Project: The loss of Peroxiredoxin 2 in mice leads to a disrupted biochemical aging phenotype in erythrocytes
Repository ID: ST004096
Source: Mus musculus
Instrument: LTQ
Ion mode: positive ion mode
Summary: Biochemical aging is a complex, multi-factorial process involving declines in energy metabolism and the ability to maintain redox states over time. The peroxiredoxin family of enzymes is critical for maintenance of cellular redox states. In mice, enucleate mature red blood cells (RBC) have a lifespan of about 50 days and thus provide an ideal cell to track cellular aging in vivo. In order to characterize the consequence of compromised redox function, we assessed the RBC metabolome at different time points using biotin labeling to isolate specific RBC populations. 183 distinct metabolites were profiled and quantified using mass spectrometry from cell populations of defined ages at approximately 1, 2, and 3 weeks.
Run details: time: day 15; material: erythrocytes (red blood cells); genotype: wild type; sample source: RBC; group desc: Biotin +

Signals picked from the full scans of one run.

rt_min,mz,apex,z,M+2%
0.60,108.1,1.3e4,-,-
0.60,188.1,1.1e4,-,-
0.60,154.0,1.0e4,-,-
0.61,378.8,6.5e4,-,-
0.61,417.3,5.7e4,1,-
0.61,598.7,5.3e4,-,-
0.61,446.8,4.2e4,1,22
0.61,208.1,3.1e4,-,-
0.61,245.0,2.7e4,-,-
0.61,255.1,2.0e4,-,-
0.61,244.0,9.6e3,-,-
0.61,362.2,9.3e3,-,-
0.62,514.7,3.3e4,-,-
0.62,427.9,2.3e4,-,-
0.62,582.7,2.2e4,-,-
0.62,783.4,2.2e4,-,-
0.62,699.5,1.6e4,-,-
0.62,650.6,1.5e4,-,-
0.62,581.6,8.6e3,-,-
0.62,428.7,4.9e4,1,-
0.62,681.8,2.9e4,-,-
0.62,327.9,2.3e4,-,-
0.62,563.8,2.1e4,-,-
0.62,672.5,1.8e4,-,-
0.62,376.7,1.7e4,-,-
0.62,902.5,1.6e4,-,-
0.62,684.6,1.6e4,-,-
0.62,430.8,1.5e4,-,-
0.62,966.3,1.3e4,-,-
0.62,762.4,1.3e4,-,-
0.62,498.8,1.1e4,-,-
0.62,606.4,9.5e3,-,-
0.62,752.6,7.8e3,-,-
0.63,632.6,5.9e4,-,-
0.63,648.6,4.6e4,1,-
0.63,680.5,2.7e4,-,-
0.63,832.4,2.6e4,1,-
0.63,749.7,2.4e4,-,-
0.63,464.7,2.1e4,-,-
0.63,673.5,1.9e4,1,-
